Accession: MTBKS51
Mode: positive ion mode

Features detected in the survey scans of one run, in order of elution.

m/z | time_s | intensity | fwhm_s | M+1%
383.342 | 1059 | 7.7e1 | 7 | -
701.669 | 1059 | 7.5e1 | 5 | -
723.484 | 1059 | 6.3e1 | 3 | -
1064.932 | 1059 | 4.9e1 | 5 | -
1042.905 | 1059 | 4.3e1 | 5 | -
639.660 | 1060 | 1.1e2 | 6 | -
721.488 | 1060 | 1.1e2 | 6 | -
711.617 | 1060 | 9.8e1 | 7 | -
607.486 | 1060 | 8.3e1 | 4 | -
591.419 | 1060 | 6.5e1 | 6 | -
470.373 | 1060 | 6.2e1 | 6 | -
643.565 | 1060 | 1.7e2 | 9 | -
678.687 | 1060 | 1.7e2 | 8 | -
515.435 | 1060 | 1.7e2 | 3 | -
647.627 | 1060 | 1.7e2 | 11 | -
569.477 | 1060 | 1.6e2 | 17 | -
366.326 | 1060 | 1.5e2 | 4 | -
555.566 | 1060 | 1.2e2 | 12 | -
724.641 | 1060 | 1.2e2 | 3 | -
625.646 | 1060 | 1.2e2 | 9 | -
533.367 | 1060 | 9.3e1 | 5 | -
612.649 | 1060 | 8.3e1 | 8 | -
556.588 | 1060 | 8.2e1 | 3 | -
382.343 | 1060 | 8.0e1 | 10 | -
716.555 | 1060 | 7.9e1 | 6 | -
723.617 | 1060 | 7.2e1 | 4 | -
597.499 | 1061 | 1.8e2 | 12 | -
583.483 | 1061 | 1.8e2 | 15 | -
497.482 | 1061 | 1.7e2 | 21 | -
682.611 | 1061 | 1.7e2 | 4 | -
514.444 | 1061 | 1.6e2 | 3 | -
661.642 | 1061 | 1.6e2 | 21 | -
446.360 | 1061 | 1.4e2 | 10 | -
677.667 | 1061 | 1.2e2 | 7 | -
741.641 | 1061 | 8.6e1 | 3 | -
761.586 | 1061 | 7.6e1 | 5 | -
399.371 | 1061 | 6.0e1 | 4 | -
744.729 | 1061 | 5.5e1 | 3 | -
686.652 | 1061 | 1.8e2 | 12 | -
623.632 | 1061 | 1.7e2 | 6 | -
474.402 | 1061 | 1.7e2 | 46 | -
617.578 | 1061 | 1.7e2 | 6 | -
470.465 | 1061 | 1.5e2 | 15 | -
595.492 | 1061 | 1.3e2 | 24 | -
714.679 | 1061 | 1.2e2 | 10 | -
513.522 | 1061 | 9.4e1 | 12 | -
705.514 | 1061 | 8.2e1 | 4 | -
733.556 | 1061 | 8.1e1 | 7 | -
690.682 | 1062 | 1.8e2 | 26 | -
436.392 | 1062 | 1.7e2 | 61 | -
625.539 | 1062 | 1.2e2 | 7 | -
718.712 | 1062 | 1.2e2 | 4 | -
714.580 | 1062 | 9.5e1 | 5 | -
398.370 | 1062 | 9.3e1 | 9 | -
313.241 | 1062 | 8.4e1 | 13 | -
368.318 | 1062 | 8.3e1 | 8 | -
406.342 | 1062 | 8.3e1 | 12 | -
745.575 | 1062 | 7.8e1 | 4 | -
732.735 | 1062 | 7.3e1 | 14 | -
703.701 | 1062 | 6.7e1 | 9 | -
935.742 | 1062 | 6.3e1 | 6 | -
805.617 | 1062 | 5.9e1 | 4 | -
526.437 | 1062 | 1.9e2 | 5 | -
631.585 | 1062 | 1.8e2 | 7 | -
671.583 | 1062 | 1.7e2 | 2 | -
611.624 | 1062 | 1.6e2 | 7 | -
583.601 | 1062 | 1.4e2 | 11 | -
426.406 | 1062 | 1.3e2 | 27 | -
456.449 | 1062 | 1.2e2 | 8 | -
710.637 | 1062 | 1.1e2 | 7 | -
570.600 | 1062 | 9.2e1 | 8 | -
528.549 | 1062 | 9.0e1 | 19 | -
379.312 | 1062 | 8.8e1 | 9 | -
752.671 | 1062 | 8.7e1 | 5 | -
737.639 | 1062 | 8.4e1 | 8 | -
458.377 | 1062 | 8.1e1 | 6 | -
772.608 | 1062 | 7.1e1 | 3 | -
523.856 | 1062 | 7.0e1 | 2 | -
688.521 | 1062 | 6.0e1 | 6 | -
641.554 | 1063 | 1.6e2 | 14 | -
541.558 | 1063 | 1.3e2 | 5 | -
725.621 | 1063 | 1.0e2 | 5 | -
759.590 | 1063 | 7.0e1 | 3 | -
599.520 | 1063 | 1.9e2 | 11 | -
447.366 | 1063 | 1.8e2 | 15 | -
513.424 | 1063 | 1.6e2 | 12 | -
422.374 | 1063 | 1.6e2 | 34 | -
685.602 | 1063 | 1.5e2 | 10 | -
484.494 | 1063 | 1.5e2 | 2 | -
540.450 | 1063 | 1.3e2 | 5 | -
460.388 | 1063 | 1.2e2 | 4 | -
702.541 | 1063 | 1.2e2 | 8 | -
716.692 | 1063 | 1.2e2 | 9 | -
432.358 | 1063 | 1.0e2 | 13 | -
412.390 | 1063 | 1.0e2 | 34 | -
730.558 | 1063 | 6.4e1 | 5 | -
654.588 | 1064 | 1.8e2 | 7 | -
488.416 | 1064 | 1.7e2 | 11 | -
703.553 | 1064 | 1.3e2 | 18 | 60
335.283 | 1064 | 1.2e2 | 11 | -
394.346 | 1064 | 1.1e2 | 7 | -
354.295 | 1064 | 7.7e1 | 6 | -
527.433 | 1064 | 1.7e2 | 14 | -
439.401 | 1064 | 1.7e2 | 48 | -
459.359 | 1064 | 1.5e2 | 14 | -
568.473 | 1064 | 1.3e2 | 7 | -
724.655 | 1064 | 1.1e2 | 10 | -
732.570 | 1064 | 8.1e1 | 5 | -
653.681 | 1064 | 8.1e1 | 13 | -
413.385 | 1064 | 7.1e1 | 15 | -
619.442 | 1064 | 6.7e1 | 10 | -
514.544 | 1064 | 6.0e1 | 8 | -
352.306 | 1064 | 6.0e1 | 10 | -
816.636 | 1064 | 5.7e1 | 6 | -
461.384 | 1065 | 2.0e2 | 52 | -
672.640 | 1065 | 1.9e2 | 5 | -
595.599 | 1065 | 1.9e2 | 12 | -
424.384 | 1065 | 1.9e2 | 6 | -
483.455 | 1065 | 1.7e2 | 5 | -
437.387 | 1065 | 1.5e2 | 20 | -
627.541 | 1065 | 1.5e2 | 7 | -
706.717 | 1065 | 1.1e2 | 7 | -
638.541 | 1065 | 1.0e2 | 5 | -
472.392 | 1065 | 1.0e2 | 10 | -
584.617 | 1065 | 1.0e2 | 9 | -
383.336 | 1065 | 9.4e1 | 15 | -
738.665 | 1065 | 9.1e1 | 6 | -
418.344 | 1065 | 7.6e1 | 4 | -
645.500 | 1065 | 7.3e1 | 7 | -
462.404 | 1065 | 1.8e2 | 14 | -
515.431 | 1065 | 1.8e2 | 7 | -
649.639 | 1065 | 1.7e2 | 7 | -
663.654 | 1065 | 1.7e2 | 25 | -
397.354 | 1065 | 1.6e2 | 14 | -
435.371 | 1065 | 1.6e2 | 69 | -
411.366 | 1065 | 1.5e2 | 20 | -
655.568 | 1065 | 1.4e2 | 4 | -
659.618 | 1065 | 1.4e2 | 7 | -
569.588 | 1065 | 1.3e2 | 8 | -
555.568 | 1065 | 1.2e2 | 3 | -
457.356 | 1065 | 1.0e2 | 8 | -
679.695 | 1065 | 9.7e1 | 5 | -
427.400 | 1065 | 8.6e1 | 10 | -
730.710 | 1065 | 8.6e1 | 16 | -
511.396 | 1065 | 8.3e1 | 10 | -
705.696 | 1065 | 8.2e1 | 4 | -
428.427 | 1065 | 7.8e1 | 4 | -
760.581 | 1065 | 7.3e1 | 4 | -
770.621 | 1065 | 6.9e1 | 5 | -
759.605 | 1065 | 5.8e1 | 3 | -
407.339 | 1066 | 1.8e2 | 51 | -
502.434 | 1066 | 1.8e2 | 21 | -
526.431 | 1066 | 1.8e2 | 4 | -
443.341 | 1066 | 1.7e2 | 23 | -
613.527 | 1066 | 1.7e2 | 5 | -
449.382 | 1066 | 1.6e2 | 4 | -
434.374 | 1066 | 1.5e2 | 20 | -
583.493 | 1066 | 1.5e2 | 4 | -
484.486 | 1066 | 1.5e2 | 4 | -
702.689 | 1066 | 1.5e2 | 18 | -
497.390 | 1066 | 1.4e2 | 6 | -
675.657 | 1066 | 1.3e2 | 9 | -
740.659 | 1066 | 1.3e2 | 7 | -
380.331 | 1066 | 1.1e2 | 33 | -
540.440 | 1066 | 1.1e2 | 5 | -
711.617 | 1066 | 1.1e2 | 4 | -
553.440 | 1066 | 1.0e2 | 3 | -
752.668 | 1066 | 9.0e1 | 4 | -
368.318 | 1066 | 8.7e1 | 3 | -
791.604 | 1066 | 7.6e1 | 5 | -
514.534 | 1066 | 7.4e1 | 6 | -
717.700 | 1066 | 6.9e1 | 9 | -
499.513 | 1066 | 6.1e1 | 6 | -
409.355 | 1066 | 1.9e2 | 15 | -
501.417 | 1066 | 1.8e2 | 27 | -
682.612 | 1066 | 1.5e2 | 5 | -
395.340 | 1066 | 1.5e2 | 42 | -
651.659 | 1066 | 1.5e2 | 5 | -
666.689 | 1066 | 1.3e2 | 5 | -
661.641 | 1066 | 1.3e2 | 3 | -
639.551 | 1066 | 1.1e2 | 4 | -
661.517 | 1066 | 1.1e2 | 7 | -
907.726 | 1066 | 8.7e1 | 11 | -
483.364 | 1066 | 8.2e1 | 4 | -
672.519 | 1066 | 7.6e1 | 10 | -
693.695 | 1066 | 6.8e1 | 6 | -
453.417 | 1067 | 1.9e2 | 41 | -
433.353 | 1067 | 1.8e2 | 7 | -
423.367 | 1067 | 1.7e2 | 24 | -
555.458 | 1067 | 1.5e2 | 21 | -
408.359 | 1067 | 1.5e2 | 27 | -
417.319 | 1067 | 1.4e2 | 6 | -
425.383 | 1067 | 1.2e2 | 12 | -
625.640 | 1067 | 1.2e2 | 5 | -
727.642 | 1067 | 1.0e2 | 5 | -
920.730 | 1067 | 1.0e2 | 5 | -
499.406 | 1068 | 2.0e2 | 28 | -
500.421 | 1068 | 1.7e2 | 10 | -
470.463 | 1068 | 1.4e2 | 3 | -
484.832 | 1068 | 1.8e2 | 3 | -
710.622 | 1068 | 1.3e2 | 5 | -
523.861 | 1068 | 6.7e1 | 4 | -
445.799 | 1069 | 1.9e2 | 2 | -
482.832 | 1069 | 9.1e1 | 4 | -
115.971 | 1069 | 1.3e2 | 2 | -
463.813 | 1069 | 7.5e1 | 3 | -
329.884 | 1070 | 1.0e2 | 2 | -
196.001 | 1070 | 6.5e1 | 6 | -
137.973 | 1070 | 5.9e1 | 7 | -
158.010 | 1071 | 1.3e2 | 16 | -
156.975 | 1071 | 8.4e1 | 4 | -
253.843 | 1071 | 7.7e1 | 3 | -
398.765 | 1071 | 7.0e1 | 5 | -
169.985 | 1071 | 1.0e2 | 14 | -
130.014 | 1071 | 9.9e1 | 10 | -
277.869 | 1072 | 1.7e2 | 7 | -
289.865 | 1072 | 1.3e2 | 3 | -
241.891 | 1072 | 1.1e2 | 5 | -
110.524 | 1072 | 9.4e1 | 13 | -
153.958 | 1072 | 1.6e2 | 7 | -
109.025 | 1072 | 4.8e1 | 12 | -
282.913 | 1072 | 4.0e1 | 7 | -
406.793 | 1073 | 5.8e1 | 5 | -
126.969 | 1073 | 5.6e1 | 6 | -
512.823 | 1073 | 5.1e1 | 11 | -
139.001 | 1073 | 6.6e1 | 13 | -
298.893 | 1073 | 5.7e1 | 7 | -
156.979 | 1074 | 9.6e1 | 12 | -
199.994 | 1074 | 6.5e1 | 11 | -
155.995 | 1074 | 7.9e1 | 8 | -
306.884 | 1074 | 4.4e1 | 4 | -
129.964 | 1074 | 3.9e1 | 3 | -
297.888 | 1075 | 1.6e2 | 10 | -
303.888 | 1075 | 1.6e2 | 7 | -
408.792 | 1075 | 1.5e2 | 15 | -
147.975 | 1075 | 1.4e2 | 15 | -
304.896 | 1075 | 1.3e2 | 10 | -
371.799 | 1075 | 5.6e1 | 6 | -
139.970 | 1075 | 1.5e2 | 19 | -
172.000 | 1075 | 1.2e2 | 16 | -
187.971 | 1075 | 4.4e1 | 4 | -
375.801 | 1075 | 4.4e1 | 7 | -
525.717 | 1075 | 3.9e1 | 4 | -
480.719 | 1076 | 7.8e1 | 12 | -
102.017 | 1076 | 4.9e1 | 3 | -
259.898 | 1076 | 1.1e2 | 15 | -
453.783 | 1076 | 8.9e1 | 5 | -
254.865 | 1076 | 8.6e1 | 6 | -
263.872 | 1076 | 6.9e1 | 16 | -
112.966 | 1076 | 6.9e1 | 16 | -
192.986 | 1076 | 4.9e1 | 5 | -
285.886 | 1077 | 1.3e2 | 2 | -
260.889 | 1077 | 4.8e1 | 13 | -
159.975 | 1078 | 1.9e2 | 18 | -
247.952 | 1078 | 7.9e1 | 7 | -
105.969 | 1078 | 4.0e1 | 3 | -
363.795 | 1079 | 1.6e2 | 16 | -
276.902 | 1079 | 8.6e1 | 16 | -
597.643 | 1079 | 5.3e1 | 12 | -
270.897 | 1079 | 4.7e1 | 6 | -
275.895 | 1079 | 1.0e2 | 10 | -
180.996 | 1079 | 6.5e1 | 11 | -
305.900 | 1079 | 5.0e1 | 8 | -
406.802 | 1079 | 4.4e1 | 7 | -
318.798 | 1080 | 7.1e1 | 9 | -
140.963 | 1080 | 5.2e1 | 7 | -
361.805 | 1080 | 4.4e1 | 4 | -
271.896 | 1080 | 4.4e1 | 6 | -
288.898 | 1081 | 7.1e1 | 3 | -
244.875 | 1081 | 5.8e1 | 10 | -
102.018 | 1081 | 5.0e1 | 21 | -
481.726 | 1081 | 5.0e1 | 12 | -
247.874 | 1081 | 4.2e1 | 11 | -
142.969 | 1082 | 1.7e2 | 17 | -
114.972 | 1082 | 1.2e2 | 21 | -
131.979 | 1082 | 4.0e1 | 9 | -
247.869 | 1083 | 4.0e1 | 7 | -
140.960 | 1083 | 4.5e1 | 7 | -
156.974 | 1084 | 5.7e1 | 8 | -
126.973 | 1085 | 4.3e1 | 7 | -
155.991 | 1086 | 4.4e1 | 6 | -
111.977 | 1087 | 1.1e2 | 8 | -
169.983 | 1088 | 4.3e1 | 4 | -
263.870 | 1089 | 4.1e1 | 3 | -
408.789 | 1096 | 3.8e1 | 16 | -
102.017 | 1099 | 3.7e1 | 18 | -
287.896 | 1101 | 4.0e1 | 5 | -
145.937 | 1103 | 4.7e1 | 10 | -
117.941 | 1105 | 5.7e1 | 14 | -
143.964 | 1109 | 5.6e1 | 6 | -
143.966 | 1113 | 6.4e1 | 42 | -
142.967 | 1115 | 4.4e1 | 30 | -
145.936 | 1118 | 4.5e1 | 14 | -
246.873 | 1118 | 4.0e1 | 3 | -
117.940 | 1130 | 5.9e1 | 22 | -
146.943 | 1138 | 6.2e1 | 59 | -
107.955 | 1155 | 4.9e1 | 40 | -
107.955 | 1159 | 5.3e1 | 8 | -
145.938 | 1164 | 6.5e1 | 10 | -
